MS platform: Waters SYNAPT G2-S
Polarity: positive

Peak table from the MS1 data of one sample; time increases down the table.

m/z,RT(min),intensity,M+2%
233.163,0.30,3.9e2,-
215.126,0.39,5.0e2,-
824.760,0.39,4.1e2,-
223.064,0.44,4.5e2,-
836.764,0.44,3.7e2,-
813.596,0.52,3.7e2,-
751.224,0.58,1.9e3,-
789.618,0.58,6.2e2,-
787.590,0.58,5.9e2,-
707.118,0.58,5.9e2,-
822.752,0.58,5.6e2,-
308.217,0.58,5.4e2,-
839.619,0.58,4.8e2,-
751.563,0.58,3.9e2,-
699.404,0.58,3.6e2,-
313.276,0.58,3.5e2,-
710.196,0.64,6.0e2,-
371.223,0.64,5.5e2,-
693.458,0.64,4.0e2,-
495.599,0.64,3.7e2,-
749.517,0.64,3.7e2,-
142.035,0.72,1.1e3,-
327.382,0.72,7.3e2,-
244.787,0.72,6.0e2,-
812.601,0.72,4.2e2,-
313.322,0.72,3.9e2,-
693.175,0.72,3.6e2,-
817.664,0.78,1.6e3,-
388.392,0.78,1.1e3,-
294.929,0.78,4.6e2,-
441.319,0.78,4.3e2,-
753.232,0.78,4.2e2,-
687.442,0.78,4.1e2,-
405.224,0.86,4.6e2,-
393.301,0.86,4.3e2,-
731.531,0.86,4.0e2,-
706.133,0.92,1.6e3,-
551.635,0.92,1.1e3,-
835.588,0.92,5.4e2,-
246.126,0.92,5.3e2,-
454.210,0.92,5.1e2,-
842.679,0.92,5.0e2,-
135.120,0.92,4.6e2,-
761.391,0.92,4.2e2,-
833.684,0.92,4.1e2,-
523.598,0.92,4.0e2,-
829.661,1.00,1.2e3,-
811.590,1.00,6.5e2,-
473.353,1.00,4.7e2,-
828.654,1.00,4.2e2,-
614.177,1.06,1.0e3,-
783.150,1.06,6.4e2,-
158.154,1.06,6.1e2,-
847.699,1.06,4.8e2,-
814.621,1.06,4.4e2,-
761.569,1.06,4.0e2,-
311.236,1.26,6.8e3,-
221.082,1.26,5.4e3,-
118.065,1.26,3.6e3,-
614.481,1.35,2.0e3,-
537.299,1.61,4.6e3,-
744.551,1.76,7.9e3,-
734.564,1.85,4.7e3,-
567.324,1.85,4.6e3,-
349.183,1.91,7.7e3,-
305.157,1.91,7.7e3,-
353.247,1.91,7.2e3,-
159.117,1.91,5.2e3,-
199.148,1.91,3.7e3,-
106.029,1.91,2.8e3,-
124.025,1.99,1.4e3,-
513.297,2.05,5.0e3,-
664.455,2.05,1.6e3,-
323.129,2.05,1.6e3,-
680.314,2.05,1.5e3,-
550.340,2.11,4.7e3,-
721.504,2.11,4.5e3,-
154.050,2.11,2.1e3,-
288.289,2.11,2.1e3,-
329.208,2.11,1.9e3,-
418.263,2.11,1.6e3,-
321.210,2.11,1.2e3,-
800.542,2.11,1.2e3,-
388.252,2.20,4.8e3,-
122.024,2.20,4.3e3,-
377.262,2.20,2.5e3,-
701.403,2.20,1.6e3,-
739.460,2.20,1.5e3,-
398.240,2.20,1.3e3,-
367.195,2.20,1.3e3,-
675.259,2.20,1.3e3,-
359.176,2.20,1.2e3,-
374.237,2.20,1.2e3,-
849.555,2.20,1.2e3,-
435.206,2.20,1.1e3,-
630.316,2.26,4.6e3,-
637.311,2.26,3.4e3,-
357.261,2.26,2.4e3,-
415.215,2.26,2.2e3,-
453.167,2.26,2.1e3,-
357.160,2.26,1.8e3,-
405.158,2.26,1.7e3,-
237.134,2.26,1.6e3,-
108.045,2.26,1.1e3,-
577.391,2.26,1.1e3,-
717.364,2.34,5.7e3,-
652.408,2.34,5.5e3,-
612.182,2.34,4.9e3,-
232.083,2.34,4.7e3,-
761.390,2.34,3.2e3,-
529.412,2.34,3.0e3,-
467.356,2.34,2.5e3,-
316.212,2.34,1.8e3,-
705.517,2.34,1.7e3,-
761.445,2.34,1.7e3,-
551.629,2.34,1.3e3,-
745.551,2.34,1.2e3,-
686.199,2.40,7.3e3,-
573.438,2.40,3.1e3,-
813.495,2.40,3.1e3,-
617.464,2.40,2.9e3,-
748.540,2.40,2.8e3,-
737.450,2.40,2.8e3,-
640.344,2.40,2.5e3,-
705.129,2.40,2.2e3,-
683.416,2.40,1.6e3,-
639.390,2.40,1.5e3,-
249.134,2.40,1.4e3,-
515.536,2.40,1.3e3,-
139.098,2.48,4.2e3,-
122.071,2.48,3.0e3,-
536.163,2.48,3.0e3,-
654.300,2.48,2.7e3,-
266.161,2.48,2.1e3,-
323.196,2.48,1.5e3,-
538.161,2.48,1.2e3,-
650.437,2.48,1.1e3,-
687.312,2.48,1.1e3,-
284.114,2.55,5.0e3,-
248.150,2.55,4.4e3,-
792.555,2.55,3.6e3,-
303.108,2.55,3.6e3,-
466.263,2.55,3.1e3,-
836.598,2.55,2.6e3,-
596.332,2.55,2.5e3,-
532.300,2.55,2.2e3,-
472.341,2.55,1.6e3,-
794.563,2.55,1.6e3,-
149.023,2.55,1.0e3,-
126.022,2.61,8.2e3,-
502.258,2.61,7.8e3,-
484.247,2.61,7.6e3,-
612.305,2.61,6.9e3,-
395.254,2.61,6.1e3,-
420.219,2.61,6.1e3,-
411.228,2.61,6.0e3,-
199.148,2.61,5.7e3,-
352.156,2.61,5.4e3,-
183.117,2.61,5.3e3,-
293.226,2.61,5.1e3,-
211.148,2.61,5.0e3,-
165.070,2.61,4.7e3,-
208.063,2.61,4.7e3,-
428.372,2.61,4.6e3,-
354.172,2.61,4.6e3,-
141.070,2.61,4.5e3,-
295.204,2.61,4.4e3,-
179.085,2.61,4.2e3,-
171.117,2.61,4.2e3,-
227.180,2.61,4.2e3,-
128.062,2.61,4.1e3,-
213.163,2.61,4.1e3,-
225.164,2.61,4.1e3,-
157.101,2.61,4.1e3,-
159.117,2.61,4.0e3,-
463.302,2.61,3.8e3,-
223.148,2.61,3.7e3,-
558.251,2.61,3.7e3,-
155.085,2.61,3.6e3,-
185.132,2.61,3.6e3,-
368.188,2.61,3.6e3,-
241.195,2.61,3.5e3,-
366.172,2.61,3.5e3,-
197.132,2.61,3.4e3,-
241.158,2.61,3.3e3,-
229.158,2.61,3.2e3,-
237.163,2.61,3.2e3,-
152.062,2.61,3.2e3,-
142.077,2.61,3.2e3,-
603.365,2.61,2.8e3,-
500.219,2.61,2.8e3,-
309.257,2.61,2.7e3,-
178.077,2.61,2.5e3,-
194.109,2.61,2.5e3,-
295.241,2.61,2.5e3,-
598.333,2.61,2.4e3,-
145.101,2.61,2.4e3,-
129.069,2.61,2.3e3,-
788.603,2.61,2.3e3,-
181.101,2.61,2.2e3,-
143.085,2.61,2.2e3,-
277.195,2.61,2.0e3,-
239.179,2.61,2.0e3,-
382.203,2.61,1.9e3,-
561.354,2.61,1.8e3,-
253.195,2.61,1.7e3,-
255.174,2.61,1.6e3,-
731.541,2.61,1.6e3,-
131.086,2.61,1.4e3,-
299.138,2.61,1.2e3,-
818.563,2.61,1.2e3,-
230.140,2.69,1.7e3,-
537.164,2.69,1.6e3,-
400.341,2.75,7.8e3,-
552.280,2.75,3.2e3,-
398.325,2.75,2.1e3,-
740.523,2.75,1.8e3,-
450.354,2.75,1.5e3,-
847.535,2.83,5.9e3,-
819.511,2.83,4.9e3,-
799.536,2.83,4.7e3,-
218.139,2.83,4.4e3,-
802.474,2.83,2.5e3,-
785.445,2.83,2.5e3,-
802.538,2.83,2.4e3,-
178.144,2.83,1.3e3,-
767.537,2.83,1.2e3,-
666.141,2.89,4.7e3,-
169.134,2.89,4.6e3,-
668.139,2.89,2.5e3,-
159.008,2.89,2.2e3,-
742.071,2.89,1.5e3,-
751.119,2.89,1.4e3,-
150.112,2.98,6.2e3,-
650.167,2.98,4.2e3,59
677.185,2.98,2.1e3,-
740.073,2.98,1.3e3,-
285.334,2.98,1.1e3,-
261.130,2.98,1.1e3,-
489.318,2.98,1.0e3,-
156.085,3.04,3.0e3,-
693.160,3.04,2.9e3,-
751.231,3.04,2.2e3,-
630.172,3.04,1.0e3,-
450.266,3.10,5.3e3,-
177.112,3.10,1.4e3,-
263.096,3.10,1.4e3,-
161.132,3.10,1.2e3,-
367.156,3.10,1.2e3,-
147.117,3.10,1.1e3,-
120.081,3.10,1.1e3,-
794.190,3.18,3.0e3,-
778.214,3.18,2.1e3,-
707.129,3.18,1.4e3,-
233.078,3.18,1.3e3,-
124.025,3.18,1.1e3,-
587.287,3.18,1.0e3,-
550.328,3.24,7.2e3,-
550.384,3.24,2.7e3,-
552.399,3.24,2.5e3,-
562.371,3.24,2.2e3,-
688.341,3.24,2.1e3,-
538.384,3.24,1.9e3,-
253.118,3.24,1.5e3,-
357.067,3.24,1.5e3,-
549.370,3.24,1.3e3,-
221.084,3.24,1.2e3,-
234.149,3.24,1.1e3,-
664.456,3.24,1.1e3,-
652.407,3.24,1.1e3,-
115.054,3.24,8.5e2,-
506.359,3.33,7.4e3,-
504.342,3.33,6.1e3,-
526.327,3.33,5.4e3,-
332.242,3.33,5.3e3,-
580.280,3.33,4.2e3,-
485.259,3.33,2.5e3,-
487.276,3.33,2.3e3,-
750.559,3.33,1.4e3,-
586.321,3.33,1.4e3,-
644.373,3.33,1.2e3,-
636.247,3.33,8.9e2,-
207.033,3.33,8.6e2,-
177.127,3.33,8.3e2,-
191.023,3.39,3.9e3,-
131.002,3.39,3.7e3,-
119.036,3.39,3.5e3,-
508.337,3.39,3.0e3,-
706.131,3.39,1.8e3,-
626.364,3.39,1.5e3,-
514.279,3.39,1.2e3,-
590.193,3.47,7.3e3,-
515.312,3.47,4.7e3,-
440.335,3.47,4.4e3,-
125.000,3.47,3.1e3,-
599.437,3.47,2.9e3,-
508.374,3.47,2.9e3,-
592.250,3.47,2.2e3,-
594.306,3.47,1.9e3,-
258.111,3.47,1.7e3,-
522.278,3.47,1.5e3,-
444.367,3.47,1.3e3,-
532.333,3.47,9.2e2,-
574.218,3.53,5.1e3,-
416.336,3.53,4.6e3,-
335.236,3.53,3.7e3,-
536.263,3.53,3.0e3,-
705.129,3.53,2.1e3,-
139.051,3.53,1.8e3,-
688.197,3.53,1.6e3,-
722.503,3.53,1.4e3,-
266.999,3.53,9.4e2,-
102.091,3.53,6.4e2,-
414.321,3.59,3.5e3,-
191.049,3.59,1.3e3,-
167.092,3.59,1.2e3,-
484.280,3.67,5.7e3,-
482.358,3.67,4.1e3,-
468.306,3.67,3.1e3,-
781.148,3.67,2.4e3,-
508.280,3.67,2.3e3,-
664.343,3.67,1.9e3,-
646.333,3.67,1.7e3,-
239.106,3.67,1.5e3,-
158.117,3.67,1.5e3,-
608.226,3.67,1.4e3,-
308.186,3.67,1.1e3,-
624.346,3.67,8.2e2,-
540.246,3.73,7.9e3,-
627.532,3.73,5.3e3,-
464.312,3.73,3.9e3,-
240.268,3.73,2.7e3,-
625.515,3.73,1.9e3,-
415.036,3.73,1.8e3,-
412.304,3.73,1.6e3,-
481.232,3.73,1.4e3,-
257.113,3.73,9.3e2,-
125.071,3.73,8.5e2,-
462.296,3.82,3.4e3,-
808.509,3.82,1.6e3,-
386.276,3.82,1.5e3,-
195.115,3.82,1.1e3,-
651.530,3.82,1.0e3,-
478.291,3.88,6.7e3,-
500.276,3.88,4.5e3,-
518.262,3.88,3.8e3,-
599.500,3.88,2.9e3,-
388.304,3.88,2.4e3,-
220.133,3.88,2.2e3,-
314.278,3.88,1.9e3,-
460.281,3.88,1.9e3,-
321.058,3.88,1.4e3,-
212.237,3.88,1.3e3,-
538.161,3.88,1.0e3,-
514.228,3.96,7.1e3,-
431.275,3.96,4.6e3,-
524.273,3.96,3.8e3,-
516.246,3.96,3.6e3,-
558.235,3.96,3.0e3,-
114.066,3.96,2.8e3,-
538.235,3.96,2.7e3,-
824.553,3.96,2.6e3,-
542.254,3.96,2.5e3,-
798.540,3.96,2.4e3,-
314.275,3.96,2.4e3,-
556.216,3.96,2.1e3,-
586.227,3.96,1.7e3,-
433.231,3.96,1.7e3,-
330.226,3.96,1.4e3,-
282.279,3.96,9.5e2,-
522.259,3.96,9.5e2,-
516.302,4.02,8.0e3,-
580.278,4.02,7.6e3,-
547.220,4.02,7.4e3,-
531.246,4.02,6.7e3,-
527.091,4.02,6.3e3,-
548.309,4.02,6.3e3,-
267.058,4.02,6.2e3,-
343.044,4.02,5.9e3,-
844.521,4.02,5.7e3,-
503.253,4.02,5.6e3,-
564.247,4.02,5.4e3,-
820.522,4.02,4.9e3,38
305.014,4.02,4.9e3,-
222.019,4.02,4.7e3,-
523.220,4.02,4.6e3,-
556.280,4.02,4.3e3,-
320.988,4.02,4.1e3,-
708.125,4.02,3.7e3,80
726.097,4.02,3.4e3,-
548.272,4.02,3.0e3,-
588.339,4.02,2.8e3,-
602.203,4.02,2.8e3,-
578.201,4.02,2.7e3,-
289.039,4.02,2.6e3,-
634.193,4.02,2.2e3,-
327.067,4.02,2.2e3,-
288.216,4.02,1.9e3,-
781.552,4.02,1.9e3,-
511.114,4.02,1.8e3,-
